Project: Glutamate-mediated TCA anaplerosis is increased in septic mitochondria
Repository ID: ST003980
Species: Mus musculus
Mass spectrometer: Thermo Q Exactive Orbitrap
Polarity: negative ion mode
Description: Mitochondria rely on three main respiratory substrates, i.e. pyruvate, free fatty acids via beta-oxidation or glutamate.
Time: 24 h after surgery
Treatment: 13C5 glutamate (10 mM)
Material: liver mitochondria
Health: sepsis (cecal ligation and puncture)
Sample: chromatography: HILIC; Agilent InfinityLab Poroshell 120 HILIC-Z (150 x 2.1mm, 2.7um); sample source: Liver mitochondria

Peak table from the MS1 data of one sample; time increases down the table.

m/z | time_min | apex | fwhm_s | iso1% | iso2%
153.067 | 5.42 | 7.9e5 | 45 | - | -
181.010 | 5.43 | 2.5e5 | 50 | - | -
121.030 | 5.47 | 7.3e5 | 9 | - | -
150.060 | 5.48 | 3.8e6 | 36 | - | -
156.103 | 5.49 | 1.3e6 | 2 | - | -
156.013 | 5.49 | 6.7e5 | 6 | - | -
146.046 | 5.49 | 4.0e5 | 24 | - | -
203.068 | 5.56 | 7.8e5 | 3 | - | -
151.066 | 5.57 | 5.9e5 | 5 | - | -
147.045 | 5.58 | 3.7e5 | 3 | - | -
159.103 | 5.60 | 8.6e5 | 5 | 13 | -
75.009 | 5.60 | 8.1e5 | 7 | - | -
105.038 | 5.60 | 4.6e5 | 118 | - | -
147.045 | 5.61 | 5.4e5 | 3 | 10 | -
208.085 | 5.63 | 2.6e6 | 9 | 2 | 2
203.068 | 5.63 | 2.2e6 | 9 | - | -
151.066 | 5.64 | 6.8e5 | 11 | - | -
122.025 | 5.68 | 7.9e5 | 13 | - | -
213.125 | 5.68 | 2.6e5 | 54 | - | -
341.089 | 5.68 | 2.3e5 | 57 | - | -
173.045 | 5.69 | 2.8e6 | 98 | - | -
208.065 | 5.69 | 1.6e6 | 8 | - | -
156.103 | 5.69 | 1.4e6 | 26 | - | -
153.067 | 5.69 | 1.1e6 | 14 | - | -
87.045 | 5.69 | 1.1e6 | 113 | - | -
148.041 | 5.69 | 8.4e5 | 20 | 4 | -
159.103 | 5.69 | 8.3e5 | 5 | - | -
121.030 | 5.69 | 7.8e5 | 7 | - | -
156.013 | 5.69 | 6.6e5 | 115 | 6 | -
189.052 | 5.69 | 5.6e5 | 3 | - | -
75.009 | 5.70 | 8.6e5 | 8 | - | -
103.040 | 5.71 | 7.6e5 | 20 | - | -
105.038 | 5.73 | 4.0e5 | 5 | - | -
244.131 | 5.74 | 2.1e6 | 13 | 11 | -
208.065 | 5.74 | 1.3e6 | 16 | - | -
189.052 | 5.74 | 7.6e5 | 5 | 7 | -
101.025 | 5.74 | 6.2e5 | 11 | - | -
89.025 | 5.74 | 5.9e5 | 23 | - | -
132.030 | 5.74 | 4.0e5 | 37 | - | -
187.109 | 5.76 | 3.9e5 | 4 | - | -
159.103 | 5.77 | 7.2e5 | 3 | - | -
231.136 | 5.79 | 2.6e6 | 11 | 11 | -
101.025 | 5.81 | 5.6e5 | 3 | 7 | -
105.038 | 5.82 | 4.6e5 | 4 | - | -
187.109 | 5.82 | 4.1e5 | 9 | - | -
153.067 | 5.84 | 1.0e6 | 5 | - | -
215.141 | 5.85 | 2.5e6 | 16 | - | -
222.100 | 5.86 | 1.8e6 | 4 | - | -
75.009 | 5.86 | 1.0e6 | 26 | - | -
159.103 | 5.86 | 8.3e5 | 6 | - | -
89.025 | 5.86 | 5.6e5 | 5 | - | -
161.046 | 5.86 | 2.7e5 | 33 | - | -
94.030 | 5.87 | 7.3e5 | 29 | - | -
101.025 | 5.87 | 6.5e5 | 4 | - | -
173.093 | 5.89 | 2.9e5 | 8 | - | -
391.136 | 5.89 | 2.7e5 | 8 | 14 | -
101.025 | 5.90 | 5.8e5 | 3 | - | -
216.144 | 5.90 | 2.5e5 | 15 | - | -
222.100 | 5.91 | 1.9e6 | 6 | - | -
159.078 | 5.91 | 4.7e5 | 8 | 8 | -
153.067 | 5.93 | 1.2e6 | 6 | - | -
103.040 | 5.94 | 7.6e5 | 20 | - | -
146.046 | 5.94 | 4.6e5 | 18 | - | -
153.067 | 5.97 | 1.4e6 | 2 | - | -
114.056 | 5.99 | 5.6e5 | 2 | - | -
146.046 | 5.99 | 5.1e5 | 2 | - | -
208.065 | 6.02 | 4.0e5 | 5 | - | -
140.108 | 6.03 | 1.8e6 | 110 | - | -
156.103 | 6.03 | 1.5e6 | 14 | - | -
157.091 | 6.03 | 1.1e6 | 6 | - | -
148.041 | 6.03 | 8.9e5 | 7 | - | -
114.056 | 6.03 | 6.2e5 | 13 | - | -
132.049 | 6.05 | 3.3e6 | 3 | 16 | -
152.060 | 6.05 | 1.7e6 | 3 | - | -
219.063 | 6.06 | 1.9e6 | 3 | 9 | -
233.079 | 6.07 | 2.0e6 | 9 | 10 | -
238.095 | 6.07 | 9.9e5 | 9 | - | -
133.050 | 6.07 | 7.3e5 | 7 | - | -
146.046 | 6.08 | 1.9e6 | 5 | - | -
87.045 | 6.08 | 1.1e6 | 5 | - | -
133.050 | 6.09 | 9.4e5 | 6 | - | -
135.057 | 6.09 | 9.0e5 | 10 | - | -
219.063 | 6.10 | 2.2e6 | 5 | 8 | -
758.839 | 6.10 | 5.5e5 | 6 | - | -
150.523 | 6.10 | 5.1e5 | 5 | 17 | -
151.606 | 6.10 | 4.8e5 | 7 | - | -
911.407 | 6.11 | 2.3e6 | 6 | 7 | 5
105.066 | 6.11 | 2.2e6 | 4 | - | -
134.036 | 6.11 | 1.3e6 | 10 | - | -
683.307 | 6.11 | 1.0e6 | 5 | - | -
128.036 | 6.11 | 7.1e5 | 14 | - | -
134.049 | 6.11 | 6.1e5 | 8 | - | -
88.059 | 6.11 | 3.2e5 | 7 | - | -
682.806 | 6.11 | 3.2e5 | 5 | - | -
150.812 | 6.11 | 2.4e5 | 8 | - | -
146.046 | 6.12 | 2.8e6 | 6 | 6 | -
152.060 | 6.12 | 2.7e6 | 7 | 6 | -
759.341 | 6.12 | 2.3e6 | 5 | 11 | -
835.374 | 6.12 | 1.5e6 | 5 | 12 | -
302.130 | 6.12 | 1.2e6 | 7 | - | -
607.273 | 6.12 | 1.2e6 | 6 | - | -
834.872 | 6.12 | 7.7e5 | 4 | 18 | -
149.056 | 6.12 | 6.3e5 | 10 | - | -
150.524 | 6.12 | 6.2e5 | 6 | 14 | -
102.056 | 6.12 | 6.2e5 | 5 | - | -
151.605 | 6.12 | 5.9e5 | 6 | - | -
89.043 | 6.12 | 4.1e5 | 7 | - | -
455.204 | 6.12 | 4.1e5 | 6 | - | -
986.938 | 6.12 | 4.0e5 | 4 | 160 | -
758.337 | 6.12 | 2.7e5 | 5 | - | -
86.043 | 6.12 | 2.4e5 | 3 | - | -
151.316 | 6.12 | 2.2e5 | 7 | - | -
910.906 | 6.13 | 7.3e5 | 3 | 18 | -
107.067 | 6.13 | 4.3e5 | 7 | - | -
910.403 | 6.13 | 2.9e5 | 5 | - | -
104.054 | 6.13 | 2.9e5 | 7 | - | -
105.038 | 6.14 | 1.1e6 | 11 | - | -
94.030 | 6.14 | 6.9e5 | 17 | - | -
140.108 | 6.15 | 1.5e6 | 7 | - | -
834.371 | 6.15 | 2.2e5 | 5 | - | -
167.058 | 6.16 | 2.7e5 | 7 | - | -
274.105 | 6.17 | 1.4e6 | 12 | 13 | -
246.074 | 6.17 | 5.3e5 | 12 | 11 | -
151.071 | 6.19 | 4.0e5 | 11 | - | -
151.013 | 6.19 | 2.8e5 | 3 | - | -
75.009 | 6.22 | 9.4e5 | 5 | - | -
133.055 | 6.23 | 3.1e5 | 6 | - | -
132.030 | 6.24 | 5.0e5 | 5 | - | -
278.115 | 6.28 | 5.1e5 | 14 | - | -
148.041 | 6.30 | 6.8e5 | 109 | - | -
121.033 | 6.30 | 3.4e5 | 36 | - | -
341.089 | 6.30 | 2.5e5 | 19 | - | -
203.068 | 6.33 | 8.2e5 | 9 | 8 | -
434.142 | 6.33 | 4.1e5 | 9 | - | -
341.080 | 6.33 | 3.8e5 | 23 | - | -
205.110 | 6.33 | 2.6e5 | 37 | - | -
347.097 | 6.34 | 2.2e6 | 14 | - | -
215.141 | 6.34 | 8.4e5 | 15 | 12 | -
185.057 | 6.34 | 7.6e5 | 9 | 8 | -
324.112 | 6.34 | 5.9e5 | 20 | - | -
499.168 | 6.34 | 3.2e5 | 12 | - | -
521.150 | 6.34 | 3.0e5 | 12 | - | -
132.030 | 6.35 | 3.3e6 | 4 | - | -
208.065 | 6.35 | 1.2e6 | 8 | - | -
160.117 | 6.35 | 7.3e5 | 18 | - | -
102.038 | 6.35 | 4.9e5 | 38 | - | -
102.976 | 6.35 | 3.2e5 | 12 | - | -
141.017 | 6.36 | 3.5e6 | 8 | - | -
255.061 | 6.37 | 2.5e5 | 11 | - | -
229.084 | 6.38 | 6.9e5 | 9 | - | -
369.079 | 6.38 | 5.8e5 | 14 | - | -
167.021 | 6.42 | 1.1e6 | 9 | 6 | -
243.099 | 6.43 | 8.8e5 | 8 | 11 | -
277.093 | 6.44 | 2.3e5 | 94 | - | -
119.035 | 6.45 | 3.1e5 | 15 | - | -
99.009 | 6.45 | 2.7e5 | 31 | - | -
233.066 | 6.47 | 1.5e6 | 82 | - | -
156.103 | 6.47 | 1.5e6 | 159 | - | -
208.065 | 6.47 | 1.3e6 | 74 | - | -
249.032 | 6.47 | 4.6e5 | 82 | - | -
114.020 | 6.47 | 2.8e5 | 268 | - | -
219.051 | 6.47 | 2.3e5 | 35 | - | -
172.042 | 6.48 | 2.3e5 | 45 | - | -
151.060 | 6.50 | 2.6e5 | 5 | - | -
136.044 | 6.51 | 8.9e5 | 18 | - | -
306.083 | 6.52 | 1.8e6 | 19 | 5 | -
88.041 | 6.52 | 5.8e5 | 22 | - | -
328.065 | 6.52 | 4.4e5 | 18 | - | -
287.051 | 6.53 | 3.7e5 | 12 | - | -
426.163 | 6.57 | 2.2e5 | 8 | - | -
141.017 | 6.58 | 5.1e6 | 2 | - | -
274.105 | 6.58 | 2.1e6 | 10 | 10 | -
296.087 | 6.58 | 3.4e5 | 11 | 10 | -
274.093 | 6.58 | 3.3e5 | 10 | - | -
421.147 | 6.58 | 2.5e5 | 8 | - | -
251.108 | 6.59 | 2.2e5 | 10 | - | -
269.076 | 6.61 | 3.3e5 | 11 | - | -
151.066 | 6.61 | 2.4e5 | 11 | 14 | -
236.016 | 6.64 | 4.1e5 | 21 | - | -
214.034 | 6.64 | 3.4e5 | 18 | - | -
211.034 | 6.65 | 4.6e5 | 15 | - | -
280.177 | 6.65 | 2.8e5 | 122 | - | -
171.042 | 6.65 | 4.7e5 | 16 | - | -
119.035 | 6.65 | 2.9e5 | 8 | - | -
132.067 | 6.70 | 2.3e5 | 128 | - | -
217.084 | 6.77 | 4.1e6 | 10 | 8 | -
239.066 | 6.77 | 1.3e6 | 11 | 10 | -
246.074 | 6.77 | 3.3e5 | 16 | - | -
228.063 | 6.77 | 3.0e5 | 17 | - | -
199.073 | 6.78 | 6.1e5 | 11 | - | -
201.052 | 6.78 | 5.1e5 | 14 | 7 | -
272.162 | 6.79 | 9.8e5 | 21 | 15 | -
241.045 | 6.79 | 5.5e5 | 16 | 8 | -
322.188 | 6.79 | 5.1e5 | 135 | - | -
219.063 | 6.79 | 4.2e5 | 16 | - | -
333.108 | 6.88 | 6.9e5 | 13 | 15 | -
231.136 | 6.88 | 5.1e5 | 109 | - | -
337.052 | 6.88 | 2.6e5 | 101 | - | -
255.048 | 6.88 | 1.6e6 | 108 | 2 | -
119.035 | 6.93 | 4.3e5 | 7 | - | -
98.061 | 6.93 | 2.3e5 | 141 | - | -
333.060 | 6.96 | 4.5e5 | 30 | - | -
283.077 | 6.96 | 2.4e5 | 11 | - | -
154.013 | 6.97 | 1.0e6 | 48 | - | -
361.139 | 7.00 | 3.8e5 | 17 | 20 | -
279.136 | 7.02 | 4.8e6 | 16 | 14 | 1
293.152 | 7.03 | 3.7e5 | 14 | - | -
247.094 | 7.05 | 4.2e6 | 11 | 12 | 1
269.076 | 7.05 | 1.1e6 | 11 | 10 | -
133.052 | 7.06 | 2.7e6 | 4 | - | -
260.090 | 7.06 | 6.5e5 | 16 | - | -
242.079 | 7.07 | 5.2e5 | 16 | - | -
282.072 | 7.08 | 3.5e5 | 16 | - | -
374.134 | 7.09 | 3.9e5 | 13 | 18 | -
133.052 | 7.14 | 2.5e6 | 17 | - | -
221.094 | 7.15 | 3.3e6 | 13 | 11 | -
303.097 | 7.16 | 2.8e5 | 12 | - | -
329.116 | 7.17 | 6.8e5 | 16 | 15 | -
225.050 | 7.26 | 9.1e5 | 18 | - | -
113.036 | 7.26 | 2.3e5 | 27 | - | -
316.189 | 7.28 | 2.6e5 | 20 | 18 | -
203.068 | 7.29 | 5.2e5 | 20 | 8 | -
185.057 | 7.31 | 7.0e5 | 28 | - | -
314.210 | 7.33 | 2.3e5 | 16 | - | -
202.988 | 7.35 | 2.8e5 | 108 | - | -
330.168 | 7.35 | 3.9e5 | 11 | - | -
286.178 | 7.37 | 4.3e5 | 17 | - | -
140.108 | 7.39 | 1.9e6 | 161 | - | -
372.190 | 7.39 | 5.0e5 | 8 | 14 | -
245.097 | 7.39 | 2.5e5 | 60 | - | -
193.036 | 7.42 | 4.9e5 | 34 | - | -
313.145 | 7.42 | 3.5e5 | 9 | - | -
315.101 | 7.48 | 3.3e5 | 13 | - | -
233.097 | 7.50 | 2.4e6 | 13 | 10 | 5
155.119 | 7.51 | 8.2e5 | 13 | - | -
304.116 | 7.53 | 2.2e5 | 9 | - | -
233.079 | 7.57 | 8.7e5 | 18 | 9 | -
215.068 | 7.57 | 6.0e5 | 17 | - | -
255.061 | 7.59 | 9.9e5 | 17 | 8 | -
262.167 | 7.59 | 5.2e5 | 149 | - | -
173.045 | 7.60 | 3.6e6 | 20 | - | -
127.002 | 7.60 | 1.6e6 | 112 | - | -
299.007 | 7.63 | 6.5e5 | 50 | - | -
371.268 | 7.69 | 2.2e5 | 12 | 24 | -
202.027 | 7.76 | 4.0e5 | 93 | - | -
134.048 | 7.80 | 3.3e6 | 38 | - | -
134.048 | 7.85 | 3.7e6 | 3 | - | -
283.029 | 7.85 | 6.0e5 | 89 | - | -
288.157 | 7.86 | 4.4e5 | 12 | 12 | -
195.052 | 7.88 | 5.6e5 | 47 | - | -
399.116 | 7.89 | 5.9e5 | 11 | 18 | -
317.113 | 7.90 | 3.2e6 | 11 | 15 | -
236.107 | 7.90 | 2.4e5 | 12 | - | -
414.237 | 7.91 | 4.3e5 | 8 | 22 | -
361.139 | 7.91 | 2.6e5 | 11 | 19 | -
502.207 | 7.92 | 2.6e5 | 17 | 27 | -
133.052 | 7.93 | 1.4e6 | 5 | - | -
347.123 | 7.95 | 2.8e5 | 11 | - | -
303.097 | 7.96 | 2.9e6 | 10 | 14 | -
385.100 | 7.96 | 4.8e5 | 10 | 20 | -
357.143 | 7.98 | 3.6e5 | 8 | 19 | -
164.072 | 7.98 | 2.7e5 | 18 | - | -
308.126 | 7.98 | 2.4e5 | 13 | - | -
222.091 | 7.98 | 2.2e5 | 9 | - | -
317.126 | 7.99 | 5.0e5 | 8 | - | -
333.108 | 8.00 | 1.5e6 | 9 | 15 | -
346.163 | 8.00 | 5.3e5 | 8 | 15 | -
451.269 | 8.00 | 4.7e5 | 9 | 25 | -
351.180 | 8.00 | 4.2e5 | 7 | 26 | -
415.111 | 8.00 | 2.8e5 | 10 | 22 | -
374.134 | 8.01 | 4.1e5 | 8 | 19 | -
277.120 | 8.05 | 4.8e5 | 25 | - | -
374.231 | 8.05 | 2.8e5 | 18 | 21 | -
103.040 | 8.06 | 4.6e6 | 52 | - | -
314.209 | 8.06 | 8.7e5 | 21 | 18 | -
528.186 | 8.06 | 3.8e5 | 6 | 26 | -
119.035 | 8.07 | 4.8e5 | 45 | - | -
350.186 | 8.07 | 2.5e5 | 20 | - | -
332.184 | 8.08 | 3.4e5 | 8 | - | -
488.192 | 8.09 | 4.7e5 | 11 | 21 | -
518.202 | 8.09 | 3.0e5 | 7 | 24 | -
302.067 | 8.10 | 3.2e6 | 6 | 11 | 30
320.162 | 8.10 | 8.4e5 | 12 | 18 | -
299.007 | 8.10 | 7.5e5 | 54 | - | -
135.044 | 8.10 | 6.4e5 | 6 | - | -
203.024 | 8.10 | 4.8e5 | 94 | - | -
218.007 | 8.10 | 3.3e5 | 104 | - | -
408.115 | 8.10 | 2.3e5 | 5 | - | -
370.138 | 8.10 | 1.3e6 | 6 | 16 | 13
312.096 | 8.10 | 8.3e5 | 6 | 10 | -
107.037 | 8.10 | 6.5e5 | 5 | - | -
342.106 | 8.10 | 3.8e5 | 6 | - | -
356.122 | 8.10 | 2.5e5 | 6 | - | -
302.173 | 8.11 | 7.0e5 | 8 | 14 | -
536.286 | 8.11 | 6.4e5 | 6 | 25 | -
327.109 | 8.11 | 2.2e5 | 6 | - | -
336.157 | 8.12 | 3.2e5 | 8 | - | -
156.991 | 8.12 | 2.8e5 | 79 | - | -
217.004 | 8.13 | 4.7e6 | 78 | - | -
201.026 | 8.13 | 3.2e6 | 105 | 7 | 3
378.216 | 8.13 | 5.0e5 | 6 | 20 | -
171.028 | 8.13 | 3.8e5 | 100 | - | -
387.027 | 8.13 | 3.5e5 | 77 | - | -
85.030 | 8.14 | 3.3e5 | 332 | - | -
103.040 | 8.15 | 4.7e6 | 17 | - | -
99.009 | 8.15 | 4.0e5 | 130 | - | -
113.025 | 8.15 | 2.4e5 | 122 | - | -
95.025 | 8.15 | 2.2e5 | 427 | - | -
223.021 | 8.16 | 1.7e6 | 94 | - | -
381.010 | 8.16 | 2.9e5 | 77 | - | -
305.024 | 8.17 | 9.3e5 | 83 | - | -
181.010 | 8.17 | 3.5e5 | 138 | - | -
231.093 | 8.19 | 2.2e5 | 3 | - | -
232.097 | 8.20 | 2.9e5 | 8 | - | -
321.131 | 8.22 | 3.4e6 | 5 | 12 | -
187.109 | 8.22 | 2.1e6 | 9 | 8 | -
313.103 | 8.22 | 1.6e6 | 8 | 13 | -
343.113 | 8.22 | 1.1e6 | 5 | 15 | -
335.085 | 8.22 | 9.3e5 | 9 | 14 | -
253.081 | 8.22 | 9.0e5 | 8 | 10 | -
365.095 | 8.22 | 3.7e5 | 5 | - | -
248.097 | 8.22 | 2.8e5 | 6 | - | -
116.072 | 8.22 | 2.5e5 | 8 | - | -
318.168 | 8.22 | 2.3e5 | 7 | - | -
249.979 | 8.22 | 2.3e5 | 144 | - | -
316.189 | 8.23 | 3.5e5 | 9 | - | -
365.158 | 8.23 | 3.1e5 | 5 | 19 | -
115.088 | 8.23 | 2.4e5 | 7 | - | -
329.116 | 8.26 | 3.5e5 | 8 | 15 | -
247.113 | 8.27 | 3.9e6 | 8 | 10 | 5
221.094 | 8.29 | 4.7e6 | 8 | 11 | -
347.123 | 8.29 | 2.3e6 | 7 | 16 | -
290.116 | 8.29 | 1.8e6 | 7 | 14 | -
429.127 | 8.29 | 4.3e5 | 7 | 16 | -
291.990 | 8.29 | 3.7e5 | 95 | - | -
155.002 | 8.29 | 3.1e5 | 114 | - | -
391.150 | 8.29 | 2.9e5 | 6 | - | -
203.083 | 8.29 | 2.6e5 | 7 | - | -
365.074 | 8.30 | 5.7e5 | 5 | - | -
343.092 | 8.31 | 2.5e6 | 5 | 10 | -
406.098 | 8.33 | 1.4e6 | 7 | 13 | -
373.174 | 8.33 | 6.5e5 | 5 | 18 | -
284.162 | 8.33 | 4.4e5 | 11 | 15 | -
116.036 | 8.33 | 3.5e5 | 25 | - | -
288.157 | 8.33 | 2.3e5 | 7 | - | -
217.004 | 8.34 | 4.6e6 | 28 | - | -
360.178 | 8.34 | 1.7e6 | 6 | 16 | -
133.052 | 8.34 | 1.1e6 | 5 | - | -
365.196 | 8.34 | 3.3e5 | 7 | - | -
291.103 | 8.35 | 9.1e5 | 7 | 12 | -
296.120 | 8.35 | 3.0e5 | 7 | - | -
105.020 | 8.36 | 7.8e5 | 26 | - | -
267.047 | 8.36 | 3.3e5 | 65 | - | -
183.028 | 8.36 | 2.5e5 | 85 | - | -
147.020 | 8.37 | 5.0e5 | 721 | - | -
157.012 | 8.37 | 4.0e5 | 85 | - | -
133.052 | 8.40 | 9.7e5 | 3 | - | -
355.089 | 8.43 | 6.2e5 | 5 | 12 | -
272.114 | 8.44 | 1.7e6 | 6 | 6 | -
133.052 | 8.44 | 1.0e6 | 3 | - | -
249.128 | 8.44 | 6.2e5 | 6 | - | -
331.142 | 8.44 | 5.7e5 | 6 | 26 | -
255.149 | 8.44 | 5.4e5 | 6 | - | -
205.138 | 8.44 | 4.3e5 | 6 | - | -
249.056 | 8.44 | 4.2e5 | 10 | - | -
116.072 | 8.44 | 3.7e5 | 7 | - | -
303.074 | 8.44 | 2.9e5 | 7 | - | -
431.104 | 8.44 | 2.6e5 | 7 | - | -
201.125 | 8.45 | 1.9e6 | 6 | 9 | -
327.118 | 8.45 | 1.8e6 | 7 | 12 | -
349.100 | 8.45 | 1.5e6 | 7 | 16 | -
317.113 | 8.45 | 1.4e6 | 8 | 15 | -
227.105 | 8.45 | 7.8e5 | 6 | 10 | -
332.135 | 8.45 | 5.1e5 | 6 | - | -
354.117 | 8.45 | 4.3e5 | 6 | - | -
371.145 | 8.45 | 4.2e5 | 7 | 14 | -
157.135 | 8.45 | 3.9e5 | 5 | - | -
365.074 | 8.45 | 3.5e5 | 8 | - | -
343.083 | 8.45 | 2.6e5 | 6 | - | -
246.112 | 8.46 | 4.0e5 | 6 | - | -
78.959 | 8.47 | 2.1e6 | 10 | - | -
399.116 | 8.47 | 2.4e5 | 8 | - | -
256.125 | 8.48 | 1.2e6 | 5 | - | -
330.168 | 8.48 | 2.5e5 | 6 | - | -
133.052 | 8.49 | 1.0e6 | 4 | - | -
327.047 | 8.50 | 2.4e6 | 5 | 8 | -
409.051 | 8.50 | 4.3e5 | 5 | - | -
152.996 | 8.50 | 3.8e5 | 4 | - | -
302.173 | 8.50 | 2.3e5 | 8 | - | -
221.025 | 8.51 | 2.6e5 | 56 | - | -
342.113 | 8.51 | 2.6e5 | 50 | - | -
360.119 | 8.52 | 6.0e5 | 6 | 14 | -
279.136 | 8.52 | 3.4e5 | 4 | - | -
401.131 | 8.53 | 8.4e5 | 61 | 19 | -
483.135 | 8.53 | 3.2e5 | 41 | 20 | -
78.959 | 8.54 | 3.1e6 | 4 | - | -
341.110 | 8.54 | 1.9e6 | 55 | - | -
298.178 | 8.54 | 1.7e6 | 8 | 14 | -
229.070 | 8.55 | 4.9e5 | 35 | - | -
116.973 | 8.55 | 4.0e5 | 72 | - | -
